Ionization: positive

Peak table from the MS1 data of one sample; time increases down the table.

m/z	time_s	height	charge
140.956	560	7.1e0	-
102.513	560	4.1e0	-
102.094	560	4.1e0	-
130.004	561	7.5e0	-
125.964	562	3.0e0	-
271.893	562	2.0e0	-
149.028	562	3.0e0	-
109.020	563	3.0e0	-
149.955	563	9.1e0	-
236.946	563	5.1e0	-
240.907	563	2.0e0	-
154.989	565	2.5e1	-
169.986	565	1.4e1	-
113.017	565	1.1e1	-
139.020	565	5.1e0	-
102.015	565	4.1e0	-
165.993	565	6.1e0	-
260.881	565	4.1e0	-
139.986	566	2.2e1	-
143.958	566	1.4e1	-
171.996	566	1.2e1	-
144.989	566	8.5e0	-
102.087	566	5.1e0	-
101.503	566	3.0e0	-
127.960	566	3.0e0	-
208.947	567	3.0e0	-
110.019	568	3.0e1	-
169.977	568	1.7e1	-
143.961	568	1.6e1	-
102.034	568	4.3e0	-
124.957	569	2.0e0	-
241.886	569	1.8e1	-
112.516	569	1.1e1	-
141.960	570	3.6e1	-
142.988	570	1.1e1	-
165.987	570	6.7e0	-
111.522	570	1.6e1	-
117.933	570	5.1e0	-
110.519	571	4.3e0	-
127.965	571	4.1e0	-
101.074	571	6.0e0	-
141.000	572	1.3e1	-
139.986	572	1.5e1	-
171.995	572	1.0e1	-
182.980	573	1.4e1	-
185.986	573	5.4e0	-
100.506	573	2.0e1	-
169.980	573	1.7e1	-
195.917	574	4.1e0	-
117.935	574	8.3e0	-
100.013	575	9.1e0	-
113.014	575	1.1e1	-
165.986	576	9.5e0	-
223.986	576	5.7e0	-
184.985	577	2.0e1	-
156.963	578	4.9e0	-
112.961	579	1.2e1	-
115.964	580	2.3e1	-
241.891	580	2.2e1	-
126.956	580	4.1e0	-
178.998	581	2.0e0	-
115.968	581	2.1e1	-
201.012	581	4.1e0	-
102.098	581	4.1e0	-
143.960	583	1.7e1	-
130.009	583	8.1e0	-
109.018	583	3.0e0	-
139.992	584	2.4e1	-
258.895	584	1.1e1	-
142.964	584	8.2e0	-
111.984	585	2.0e1	-
154.994	585	1.9e1	-
243.887	585	8.8e0	-
110.525	586	5.1e0	-
110.019	587	3.2e1	-
303.887	587	7.1e0	-
159.971	587	1.2e1	-
158.007	588	1.4e1	-
115.966	588	2.1e1	-
113.520	588	2.0e0	-
160.960	589	6.1e0	-
100.964	589	2.0e0	-
100.012	589	6.1e0	-
199.169	589	3.0e0	-
111.522	590	2.0e1	-
184.990	591	1.5e1	-
110.520	591	5.1e0	-
129.125	591	3.0e0	-
143.964	591	2.0e1	-
126.967	591	7.1e0	-
137.990	592	6.1e0	-
304.915	592	4.1e0	-
158.016	593	1.2e1	-
461.247	594	3.0e0	-
101.068	595	7.1e0	-
185.974	595	4.1e0	-
163.994	596	4.1e0	-
159.968	596	1.2e1	-
446.256	596	1.2e1	-
102.034	597	5.1e0	-
127.969	597	2.0e0	-
128.956	597	3.7e1	-
139.991	597	3.1e1	-
111.982	597	1.9e1	-
169.975	597	1.4e1	-
282.915	598	4.1e0	-
243.889	598	9.5e0	-
100.015	598	6.1e0	-
110.523	599	6.1e0	-
223.980	599	4.1e0	-
140.998	599	8.8e0	-
124.961	599	6.1e0	-
102.095	600	6.1e0	-
171.989	602	9.1e0	-
127.973	602	3.6e0	-
143.033	602	4.3e0	-
112.515	603	1.2e1	-
156.969	603	6.9e0	-
129.961	604	5.1e0	-
186.145	604	2.0e0	-
169.982	604	1.5e1	-
332.276	604	2.0e0	-
139.989	605	3.3e1	-
149.985	605	2.0e0	-
172.992	605	3.0e0	-
258.885	606	1.0e1	-
112.089	606	4.1e0	-
102.503	606	3.0e0	-
154.990	606	1.5e1	-
149.960	607	4.1e0	-
142.995	607	3.0e0	-
159.966	607	1.3e1	-
109.015	607	2.0e0	-
158.006	608	1.5e1	-
151.987	608	3.0e0	-
346.294	608	2.2e1	-
393.298	608	3.0e0	-
200.994	609	4.1e0	-
102.131	609	4.1e0	-
415.208	609	1.2e1	-
677.360	609	7.1e0	-
144.982	609	4.1e0	-
182.977	610	1.5e1	-
156.969	610	1.4e1	-
659.370	610	1.2e1	-
497.312	610	2.0e1	-
730.285	610	1.6e1	-
366.145	610	1.2e1	-
100.509	611	2.6e1	-
117.963	611	7.1e0	-
337.236	612	1.6e1	-
143.962	612	1.5e1	-
354.270	612	1.0e1	-
110.019	613	3.3e1	-
699.348	613	1.2e1	-
153.978	613	7.1e0	-
130.005	613	4.1e0	-
112.519	613	1.5e1	-
367.156	613	1.0e1	-
415.217	614	1.2e1	-
390.327	614	1.6e1	-
158.001	614	1.5e1	-
125.973	614	4.1e0	-
100.013	615	8.1e0	-
169.976	615	1.4e1	-
405.332	615	3.0e0	-
159.970	616	1.1e1	-
117.937	616	5.1e0	-
382.251	616	2.0e0	-
381.261	617	1.5e1	-
695.413	617	6.1e0	-
151.097	617	5.1e0	-
100.008	618	6.1e0	-
171.985	618	5.1e0	-
476.279	619	2.8e1	-
111.520	619	2.0e1	-
497.311	619	1.2e1	-
130.010	619	1.0e1	-
111.982	619	1.7e1	-
144.990	619	7.1e0	-
337.239	620	1.3e1	-
498.316	620	6.5e0	-
297.244	620	5.1e0	-
176.976	621	7.1e0	-
394.113	621	3.0e0	-
156.981	622	1.0e1	-
137.990	622	5.1e0	-
521.717	622	2.0e0	-
520.290	622	1.9e1	-
114.972	622	1.1e1	-
147.953	622	6.1e0	-
408.814	622	2.0e0	-
115.966	623	2.1e1	-
112.520	623	1.3e1	-
282.904	623	3.0e0	-
184.987	624	1.9e1	-
497.303	624	1.5e1	-
137.963	624	6.1e0	-
347.285	624	4.1e0	-
158.004	624	1.2e1	-
